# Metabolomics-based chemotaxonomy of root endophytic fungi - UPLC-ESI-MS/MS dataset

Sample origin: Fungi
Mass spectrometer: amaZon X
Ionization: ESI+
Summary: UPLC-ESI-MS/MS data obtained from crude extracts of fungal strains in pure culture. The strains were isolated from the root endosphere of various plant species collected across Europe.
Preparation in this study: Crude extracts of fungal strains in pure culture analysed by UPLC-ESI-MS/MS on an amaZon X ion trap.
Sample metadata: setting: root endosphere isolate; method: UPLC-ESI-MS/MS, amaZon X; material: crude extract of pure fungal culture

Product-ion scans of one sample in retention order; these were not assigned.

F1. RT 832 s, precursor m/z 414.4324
- 396.259, 100
- 397.260, 28
- 170.134, 11
- 214.117, 6
- 210.145, 5
- 386.258, 5
- 398.298, 5
- 227.173, 4
- 196.113, 3

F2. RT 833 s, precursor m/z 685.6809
- 319.224, 100
- 389.249, 96
- 375.253, 67
- 333.182, 64
- 667.447, 30
- 666.399, 29
- 320.203, 20
- 334.251, 17
- 429.031, 16
- 376.197, 15
- 649.441, 14
- 668.277, 11
- 390.217, 10
- 371.327, 9
- 631.419, 9
- 657.354, 8
- 666.908, 7
- 650.423, 7
- 545.283, 6
- 665.490, 6
- 391.276, 6
- 662.255, 6

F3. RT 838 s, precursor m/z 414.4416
- 396.271, 100
- 395.299, 30
- 397.281, 19
- 394.248, 15
- 214.123, 14
- 170.118, 13
- 386.294, 9
- 196.074, 6
- 385.262, 5
- 219.158, 4
- 384.274, 4
- 226.144, 4
- 210.151, 3

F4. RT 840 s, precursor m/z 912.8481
- 841.404, 100
- 842.374, 52
- 869.420, 46
- 894.399, 29
- 870.399, 21
- 483.190, 17
- 895.429, 16
- 697.271, 14
- 868.461, 12
- 823.457, 12
- 501.160, 11
- 679.229, 11
- 744.318, 9
- 839.418, 8
- 851.404, 7
- 484.234, 7
- 840.560, 7
- 698.235, 6
- 680.220, 6
- 867.423, 6
- 485.278, 5
- 609.300, 5

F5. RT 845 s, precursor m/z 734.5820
- 466.199, 100
- 619.159, 69
- 637.132, 50
- 325.163, 38
- 369.130, 34
- 422.224, 26
- 375.114, 23
- 620.125, 21
- 467.174, 21
- 716.330, 11
- 370.134, 10
- 638.113, 9
- 326.194, 8
- 615.407, 8
- 714.412, 6
- 423.267, 6
- 331.097, 6
- 388.122, 5
- 382.237, 5
- 616.469, 5
- 717.193, 5
- 593.187, 5

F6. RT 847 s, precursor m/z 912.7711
- 841.417, 100
- 842.394, 43
- 869.433, 36
- 894.409, 29
- 870.395, 23
- 895.451, 16
- 679.253, 14
- 483.156, 12
- 823.397, 12
- 501.160, 11
- 868.454, 11
- 484.216, 10
- 839.452, 8
- 851.429, 7
- 697.199, 6
- 744.358, 6
- 824.461, 6
- 840.432, 5
- 876.424, 5
- 852.461, 4
- 713.308, 4
- 412.192, 4

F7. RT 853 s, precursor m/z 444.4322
- 360.186, 100
- 361.182, 22
- 261.136, 17
- 161.133, 12
- 342.203, 10
- 316.226, 9
- 288.128, 7
- 412.214, 6
- 233.221, 6
- 329.143, 6
- 311.125, 6
- 318.209, 5
- 427.190, 5
- 317.167, 4
- 285.164, 4
- 184.049, 4
- 425.279, 3

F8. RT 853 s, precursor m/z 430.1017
- 412.266, 100
- 413.250, 32
- 410.267, 11
- 394.252, 8
- 358.248, 5
- 168.110, 5
- 214.110, 4
- 411.397, 4
- 395.263, 3

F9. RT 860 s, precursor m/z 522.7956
- 298.348, 100
- 270.312, 72
- 299.363, 19
- 271.294, 13
- 296.275, 7
- 268.273, 4

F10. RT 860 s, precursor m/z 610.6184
- 355.021, 100
- 356.044, 31
- 357.048, 14
- 268.960, 13
- 284.965, 7
- 270.001, 4
- 286.024, 3
- 270.942, 3
- 414.982, 3

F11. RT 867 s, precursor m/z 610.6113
- 355.019, 100
- 356.003, 32
- 268.963, 13
- 284.976, 12
- 357.014, 10
- 269.964, 4

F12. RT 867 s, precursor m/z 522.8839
- 270.335, 100
- 298.305, 96
- 505.317, 27
- 504.193, 22
- 507.378, 16
- 299.262, 15
- 503.131, 13
- 463.318, 12
- 419.400, 11
- 283.211, 10
- 506.187, 10
- 421.408, 9
- 506.429, 9
- 476.464, 7
- 209.118, 7
- 503.764, 7
- 255.222, 7
- 426.178, 7
- 427.210, 7
- 165.080, 7
- 487.328, 6
- 437.459, 6

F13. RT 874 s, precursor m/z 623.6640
- 343.160, 100
- 299.186, 58
- 344.140, 18
- 300.196, 12

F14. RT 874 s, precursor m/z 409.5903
- 285.149, 100
- 284.178, 43
- 339.199, 35
- 391.262, 30
- 283.172, 17
- 286.170, 15
- 363.278, 12
- 325.206, 12
- 321.237, 12
- 392.277, 10
- 265.194, 8
- 307.177, 8
- 269.210, 7
- 279.207, 7
- 340.181, 7
- 293.149, 6
- 217.101, 5
- 229.132, 5
- 237.170, 5
- 133.165, 5
- 243.141, 5
- 187.061, 4

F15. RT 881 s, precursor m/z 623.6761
- 343.118, 100
- 299.163, 55
- 344.130, 17
- 300.159, 12

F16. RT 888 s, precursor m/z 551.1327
- 535.380, 100
- 298.336, 60
- 534.369, 5
- 283.169, 5
- 534.801, 4
- 341.071, 4

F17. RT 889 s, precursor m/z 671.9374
- 375.242, 100
- 319.227, 90
- 320.229, 18
- 376.203, 17
- 635.426, 13
- 333.232, 9
- 637.331, 7
- 617.413, 7
- 459.263, 6
- 377.208, 5
- 654.302, 5
- 493.394, 5
- 636.430, 4
- 399.260, 4
- 389.228, 4
- 426.168, 4
- 653.018, 4
- 655.372, 3
- 381.229, 3
- 467.326, 3
- 373.209, 3
- 557.455, 3

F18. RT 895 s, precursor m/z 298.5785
- 253.179, 100
- 186.956, 97
- 279.137, 90
- 225.161, 86
- 281.056, 65
- 280.168, 63
- 239.097, 62
- 267.227, 59
- 282.334, 57
- 229.146, 43
- 177.115, 42
- 240.101, 39
- 191.178, 39
- 130.116, 38
- 260.897, 36
- 225.991, 34
- 199.897, 33
- 155.147, 30
- 265.210, 27
- 248.116, 27
- 208.959, 26
- 210.115, 25

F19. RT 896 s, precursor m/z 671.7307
- 375.258, 100
- 319.198, 75
- 376.231, 20
- 320.235, 13
- 335.185, 11
- 654.341, 10
- 389.176, 6
- 653.398, 6
- 634.453, 6
- 635.513, 5
- 391.209, 5
- 426.139, 5
- 651.430, 5
- 637.400, 5
- 333.159, 5
- 655.337, 4
- 515.304, 4
- 616.394, 4
- 652.243, 3
- 321.169, 3

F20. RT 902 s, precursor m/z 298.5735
- 225.136, 100
- 281.219, 50
- 100.116, 38
- 109.066, 36
- 253.087, 34
- 239.117, 31
- 155.120, 26
- 194.116, 25
- 279.897, 22
- 174.147, 21
- 223.209, 19
- 175.139, 18
- 261.138, 17
- 241.241, 16
- 194.990, 16
- 263.084, 15
- 280.188, 14
- 183.053, 13
- 269.240, 13
- 279.028, 13
- 158.178, 12
- 170.210, 11

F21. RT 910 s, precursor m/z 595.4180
- 313.174, 100
- 255.145, 33
- 271.121, 18
- 314.242, 14
- 579.398, 6
- 576.304, 6
- 256.108, 5
- 578.458, 4
- 311.197, 4
- 577.236, 3
- 576.981, 3
- 272.113, 3

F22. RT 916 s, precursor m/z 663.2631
- 551.298, 100
- 607.345, 84
- 489.372, 34
- 495.267, 34
- 552.286, 31
- 608.308, 22
- 496.245, 22
- 405.266, 14
- 490.373, 8
- 406.273, 4
- 283.343, 3

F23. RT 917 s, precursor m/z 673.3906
- 639.358, 100
- 375.230, 83
- 337.236, 66
- 319.217, 62
- 377.241, 24
- 335.201, 22
- 654.335, 19
- 321.226, 13
- 376.210, 13
- 333.214, 11
- 391.217, 11
- 501.340, 9
- 655.481, 8
- 320.213, 8
- 334.150, 7
- 389.174, 7
- 595.181, 6
- 656.359, 6
- 378.157, 6
- 417.190, 6
- 489.308, 4
- 392.236, 4

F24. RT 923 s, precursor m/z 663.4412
- 607.314, 100
- 551.296, 88
- 495.284, 31
- 608.292, 31
- 552.287, 28
- 496.268, 17
- 489.378, 13
- 405.223, 6
- 490.401, 6

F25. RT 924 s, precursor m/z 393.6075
- 268.161, 100
- 269.156, 31
- 267.172, 20
- 335.264, 12
- 211.163, 8
- 251.177, 7
- 309.230, 7
- 270.146, 7
- 199.151, 6
- 291.171, 5
- 253.176, 5
- 265.168, 4
- 171.123, 4
- 225.102, 4
- 375.347, 4
- 283.206, 4
- 241.146, 3

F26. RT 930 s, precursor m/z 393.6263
- 268.162, 100
- 269.155, 32
- 267.192, 20
- 377.281, 8
- 199.087, 8
- 335.132, 7
- 211.191, 5
- 270.188, 5
- 375.245, 5
- 309.259, 5
- 249.128, 5
- 251.226, 4
- 291.169, 4
- 253.154, 4
- 227.161, 4
- 283.192, 3
- 195.098, 3
- 376.857, 3
- 336.228, 3
- 241.152, 3

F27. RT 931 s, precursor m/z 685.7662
- 668.314, 100
- 493.441, 90
- 479.339, 89
- 666.557, 59
- 515.418, 58
- 429.030, 57
- 529.303, 56
- 669.470, 50
- 561.278, 47
- 582.962, 44
- 515.179, 39
- 383.270, 36
- 655.332, 36
- 397.085, 36
- 215.054, 35
- 505.022, 31
- 428.461, 31
- 399.116, 31
- 609.216, 29
- 627.710, 28
- 362.241, 28
- 489.280, 27

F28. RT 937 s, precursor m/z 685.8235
- 515.354, 100
- 431.169, 86
- 489.339, 63
- 429.029, 45
- 666.220, 27
- 410.228, 21
- 430.071, 18
- 405.180, 17
- 309.281, 16
- 554.741, 16
- 467.302, 16
- 668.356, 15
- 669.336, 15
- 667.356, 14
- 513.355, 10
- 409.185, 9
- 307.331, 9
- 429.326, 9
- 683.451, 9
- 313.273, 8
- 411.180, 8
- 649.369, 8

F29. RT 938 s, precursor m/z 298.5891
- 225.163, 100
- 268.318, 92
- 254.314, 52
- 270.254, 52
- 279.115, 48
- 219.115, 34
- 280.866, 33
- 236.088, 29
- 214.241, 26
- 168.990, 25
- 175.060, 22
- 245.241, 22
- 252.021, 21
- 261.053, 19
- 184.116, 18
- 279.938, 18
- 151.045, 17
- 263.271, 14
- 101.021, 14
- 280.115, 13
- 239.032, 13
- 281.833, 12

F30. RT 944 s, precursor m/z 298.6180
- 268.232, 100
- 253.086, 57
- 220.930, 51
- 225.098, 47
- 279.089, 42
- 239.112, 41
- 165.209, 36
- 199.053, 32
- 230.053, 28
- 118.147, 26
- 234.272, 25
- 226.168, 24
- 282.241, 23
- 185.084, 22
- 242.025, 22
- 193.241, 19
- 219.000, 19
- 149.147, 19
- 158.866, 19
- 186.210, 19
- 144.865, 19
- 269.085, 18

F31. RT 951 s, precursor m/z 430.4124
- 412.270, 100
- 413.258, 29
- 394.280, 10
- 411.319, 4
- 311.333, 4
- 358.254, 3
- 395.253, 3
- 214.078, 3

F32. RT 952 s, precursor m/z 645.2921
- 389.212, 100
- 333.213, 69
- 617.399, 15
- 631.783, 13
- 309.240, 12
- 390.226, 11
- 459.298, 11
- 627.407, 9
- 233.103, 8
- 334.251, 8
- 632.240, 8
- 628.323, 6
- 618.523, 6
- 335.217, 5
- 608.459, 5
- 547.397, 5
- 502.726, 5
- 635.253, 5
- 631.393, 4
- 545.281, 4
- 484.897, 4
- 620.371, 4

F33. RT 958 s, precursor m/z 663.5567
- 607.326, 100
- 551.293, 93
- 608.322, 33
- 552.277, 30
- 495.280, 28
- 496.255, 20
- 489.358, 5
- 553.271, 4

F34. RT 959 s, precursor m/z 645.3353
- 309.268, 100
- 631.532, 62
- 632.127, 56
- 333.200, 52
- 389.215, 51
- 233.123, 50
- 631.850, 47
- 627.399, 44
- 459.266, 35
- 335.103, 28
- 631.109, 27
- 573.426, 21
- 361.230, 19
- 390.221, 19
- 418.773, 16
- 628.328, 15
- 310.209, 15
- 445.258, 15
- 633.480, 14
- 632.526, 14
- 599.399, 14
- 626.342, 14

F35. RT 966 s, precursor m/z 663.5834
- 607.331, 100
- 551.310, 98
- 552.237, 38
- 608.332, 33
- 495.260, 31
- 496.282, 15
- 297.300, 5
- 497.239, 3
- 543.349, 3

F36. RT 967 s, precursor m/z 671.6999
- 635.491, 100
- 653.491, 77
- 654.330, 58
- 509.324, 36
- 636.460, 34
- 333.191, 31
- 655.350, 30
- 355.286, 30
- 617.405, 29
- 371.282, 22
- 459.203, 18
- 389.144, 17
- 637.353, 16
- 601.433, 15
- 335.225, 15
- 652.424, 14
- 654.983, 13
- 369.170, 12
- 643.539, 12
- 283.348, 9
- 618.428, 9
- 669.566, 9

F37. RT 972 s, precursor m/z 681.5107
- 299.186, 100
- 343.166, 71
- 300.181, 23
- 344.180, 14
- 644.288, 5
- 325.120, 4
- 663.344, 4

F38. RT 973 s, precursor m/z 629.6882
- 291.172, 100
- 319.188, 62
- 375.259, 31
- 415.234, 28
- 347.200, 22
- 292.170, 20
- 611.390, 18
- 529.072, 15
- 281.252, 13
- 355.207, 11
- 376.262, 11
- 416.224, 9
- 320.197, 8
- 309.154, 8
- 354.982, 7
- 611.008, 7
- 565.313, 6
- 612.425, 6
- 613.395, 6
- 564.240, 5
- 619.192, 5
- 610.243, 5

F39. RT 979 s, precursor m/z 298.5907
- 225.140, 100
- 280.143, 50
- 281.063, 48
- 239.114, 39
- 242.178, 26
- 245.161, 22
- 209.158, 20
- 182.115, 17
- 282.303, 15
- 191.147, 13
- 295.115, 13
- 147.187, 12
- 214.055, 12
- 267.147, 11
- 238.174, 11
- 123.115, 11
- 224.177, 10
- 220.053, 9
- 269.178, 9
- 231.084, 9
- 266.303, 9
- 252.240, 8

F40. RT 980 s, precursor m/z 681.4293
- 299.180, 100
- 343.169, 100
- 662.389, 46
- 663.398, 30
- 679.434, 28
- 503.241, 22
- 664.406, 22
- 233.009, 22
- 344.054, 21
- 300.208, 19
- 326.183, 18
- 661.485, 17
- 325.151, 16
- 493.425, 16
- 377.239, 14
- 563.266, 14
- 672.996, 14
- 387.179, 13
- 335.041, 12
- 423.280, 12
- 623.403, 12
- 556.844, 10

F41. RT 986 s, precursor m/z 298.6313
- 237.152, 100
- 199.146, 68
- 280.187, 52
- 270.307, 43
- 225.086, 42
- 239.153, 41
- 158.049, 39
- 111.053, 35
- 133.071, 35
- 143.022, 31
- 252.867, 30
- 253.214, 29
- 180.101, 26
- 184.007, 26
- 221.115, 23
- 249.147, 22
- 149.022, 22
- 176.894, 19
- 255.093, 19
- 280.921, 19
- 238.053, 18
- 263.084, 16

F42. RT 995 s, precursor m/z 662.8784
- 551.263, 100
- 607.308, 70
- 495.253, 48
- 552.341, 31
- 496.255, 20
- 608.303, 20
- 543.359, 9
- 439.273, 4
- 407.184, 3
- 233.193, 3

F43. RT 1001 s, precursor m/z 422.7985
- 336.271, 100
- 337.283, 27
- 134.127, 27
- 405.259, 18
- 407.285, 12
- 350.280, 10
- 148.107, 9
- 239.111, 9
- 322.248, 8
- 338.265, 7
- 351.288, 7
- 406.368, 5
- 296.263, 5
- 135.139, 4
- 323.338, 4

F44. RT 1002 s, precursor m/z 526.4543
- 509.306, 100
- 327.171, 85
- 510.330, 28
- 328.153, 13
- 508.328, 8
- 485.065, 8
- 507.338, 7
- 511.283, 6
- 177.073, 5
- 283.165, 4
- 486.065, 4

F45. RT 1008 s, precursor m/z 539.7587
- 325.125, 100
- 326.150, 22
- 299.161, 14
- 468.337, 7
- 521.358, 5
- 300.199, 4
- 469.395, 4
- 333.218, 4

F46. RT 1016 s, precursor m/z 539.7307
- 325.143, 100
- 327.157, 42
- 523.356, 28
- 326.137, 22
- 469.398, 9
- 256.322, 7
- 521.019, 6
- 299.235, 6
- 283.225, 5
- 467.171, 5
- 491.692, 4
- 300.272, 4
- 468.278, 4
- 519.289, 4
- 500.111, 4
- 521.308, 4
- 328.197, 4
- 333.217, 4
- 284.933, 3
- 349.170, 3
- 220.914, 3
- 281.149, 3

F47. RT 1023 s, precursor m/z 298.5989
- 281.134, 100
- 279.171, 97
- 170.117, 82
- 254.221, 62
- 253.053, 60
- 265.241, 60
- 171.084, 51
- 278.022, 50
- 225.187, 47
- 220.930, 46
- 280.241, 44
- 177.084, 43
- 280.712, 42
- 268.303, 35
- 202.178, 33
- 239.084, 28
- 282.240, 26
- 270.334, 23
- 250.116, 20
- 235.115, 18
- 252.772, 18
- 153.128, 17

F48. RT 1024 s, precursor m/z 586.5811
- 530.321, 100
- 474.297, 87
- 475.307, 34
- 531.339, 26
- 569.288, 13
- 281.246, 10
- 371.171, 8
- 570.351, 5
- 532.357, 5
- 283.226, 5
- 568.330, 5
- 415.098, 5
- 372.139, 5
- 568.140, 4
- 282.266, 4
- 476.232, 4
- 362.228, 4

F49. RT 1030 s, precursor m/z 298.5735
- 148.022, 100
- 239.170, 72
- 263.173, 60
- 279.741, 50
- 227.959, 41
- 267.174, 39
- 225.147, 36
- 199.085, 36
- 157.178, 32
- 234.991, 31
- 212.217, 31
- 279.133, 25
- 187.183, 24
- 241.130, 23
- 186.959, 23
- 253.178, 22
- 147.146, 19
- 221.148, 18
- 226.084, 18
- 268.303, 18
- 270.272, 14
- 176.116, 14

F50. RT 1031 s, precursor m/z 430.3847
- 412.264, 100
- 413.252, 25
- 311.263, 15
- 394.245, 9
- 309.217, 3
- 358.211, 3
- 312.368, 3
- 214.124, 3

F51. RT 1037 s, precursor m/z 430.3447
- 412.271, 100
- 413.271, 28
- 311.342, 13
- 394.217, 9
- 309.298, 7
- 395.259, 4
- 358.251, 4
- 214.116, 4
- 312.284, 3

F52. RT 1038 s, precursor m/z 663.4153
- 607.314, 100
- 551.264, 95
- 495.248, 36
- 552.263, 32
- 608.304, 27
- 496.214, 16
- 543.385, 4
- 489.428, 3

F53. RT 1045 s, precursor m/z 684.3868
- 429.031, 100
- 430.014, 29
- 355.041, 28
- 431.030, 9
- 358.971, 8
- 268.962, 7
- 324.977, 6
- 356.022, 6
- 393.396, 5
- 375.007, 5
- 342.943, 3
- 361.800, 3

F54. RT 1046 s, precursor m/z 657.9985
- 319.200, 100
- 375.272, 67
- 640.289, 22
- 459.161, 19
- 641.311, 15
- 320.228, 15
- 376.215, 15
- 377.217, 8
- 639.408, 8
- 593.454, 7
- 309.216, 6
- 647.712, 4
- 283.121, 3

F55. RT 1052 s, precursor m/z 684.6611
- 429.035, 100
- 430.031, 33
- 355.028, 25
- 431.004, 9
- 268.946, 7
- 358.925, 6
- 356.023, 4
- 324.933, 4
- 393.474, 4
- 668.363, 4
- 359.947, 4
- 363.325, 3

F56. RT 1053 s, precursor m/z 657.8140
- 319.234, 100
- 375.236, 36
- 640.327, 24
- 320.221, 20
- 641.293, 15
- 459.211, 14
- 383.150, 9
- 376.181, 8
- 309.312, 7
- 467.453, 7
- 377.193, 6
- 593.390, 4
- 639.280, 4
- 627.517, 3

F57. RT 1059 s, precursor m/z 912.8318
- 841.380, 100
- 842.377, 57
- 869.430, 44
- 894.464, 35
- 870.450, 21
- 697.253, 18
- 895.399, 16
- 823.414, 12
- 484.211, 11
- 868.444, 11
- 679.207, 10
- 501.159, 10
- 483.225, 9
- 851.471, 8
- 839.473, 8
- 744.339, 7
- 485.183, 6
- 502.179, 5
- 596.178, 5
- 412.147, 4
- 698.255, 4
- 840.405, 4

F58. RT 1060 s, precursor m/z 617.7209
- 339.304, 100
- 183.122, 30
- 279.201, 29
- 283.242, 22
- 599.381, 17
- 340.309, 14
- 251.189, 8
- 599.147, 8
- 297.182, 8
- 280.241, 8
- 599.953, 7
- 415.219, 7
- 598.853, 7
- 601.208, 6
- 598.456, 5
- 462.493, 5
- 499.205, 5
- 227.053, 5
- 527.476, 5
- 469.668, 5
- 312.283, 5
- 561.399, 5

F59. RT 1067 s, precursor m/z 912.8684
- 841.402, 100
- 869.458, 49
- 842.396, 49
- 894.380, 34
- 870.400, 20
- 895.399, 15
- 868.455, 15
- 697.249, 12
- 501.172, 11
- 484.169, 11
- 823.408, 11
- 679.263, 10
- 840.448, 9
- 483.181, 9
- 824.374, 8
- 744.373, 7
- 609.239, 7
- 851.428, 6
- 412.161, 6
- 839.415, 6
- 876.472, 5
- 717.288, 5

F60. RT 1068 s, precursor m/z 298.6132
- 242.224, 100
- 252.873, 79
- 277.804, 79
- 260.846, 78
- 254.821, 70
- 111.085, 66
- 280.086, 66
- 206.975, 66
- 275.242, 63
- 267.089, 61
- 225.053, 58
- 112.959, 51
- 283.178, 42
- 104.053, 42
- 186.973, 39
- 237.210, 33
- 241.209, 29
- 159.150, 27
- 256.209, 24
- 217.917, 24
- 292.158, 24
- 173.147, 24

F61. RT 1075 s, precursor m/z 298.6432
- 279.965, 100
- 278.823, 99
- 180.073, 92
- 261.096, 90
- 252.863, 87
- 241.199, 84
- 269.158, 75
- 273.826, 72
- 245.178, 62
- 283.179, 54
- 281.316, 49
- 239.103, 46
- 225.097, 43
- 279.269, 42
- 281.010, 42
- 289.053, 41
- 276.093, 40
- 121.108, 39
- 296.833, 36
- 229.012, 36
- 199.047, 36
- 271.722, 33

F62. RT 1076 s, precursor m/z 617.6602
- 339.325, 100
- 279.256, 92
- 499.338, 64
- 599.356, 58
- 183.144, 54
- 340.261, 40
- 598.307, 36
- 601.452, 29
- 598.817, 20
- 415.160, 19
- 269.298, 16
- 243.171, 15
- 570.958, 15
- 283.152, 14
- 572.566, 14
- 281.199, 13
- 284.334, 13
- 311.239, 13
- 579.104, 13
- 594.160, 13
- 261.234, 12
- 297.297, 12

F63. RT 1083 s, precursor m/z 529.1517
- 458.157, 100
- 483.147, 90
- 341.070, 27
- 459.122, 26
- 484.142, 24
- 481.149, 23
- 455.174, 17
- 412.112, 13
- 411.141, 12
- 456.168, 11
- 510.333, 11
- 439.166, 9
- 482.227, 9
- 465.203, 6
- 440.141, 5
- 286.103, 4
- 486.121, 4
- 480.223, 3
- 341.848, 3
- 482.694, 3
- 454.121, 3
- 447.229, 3
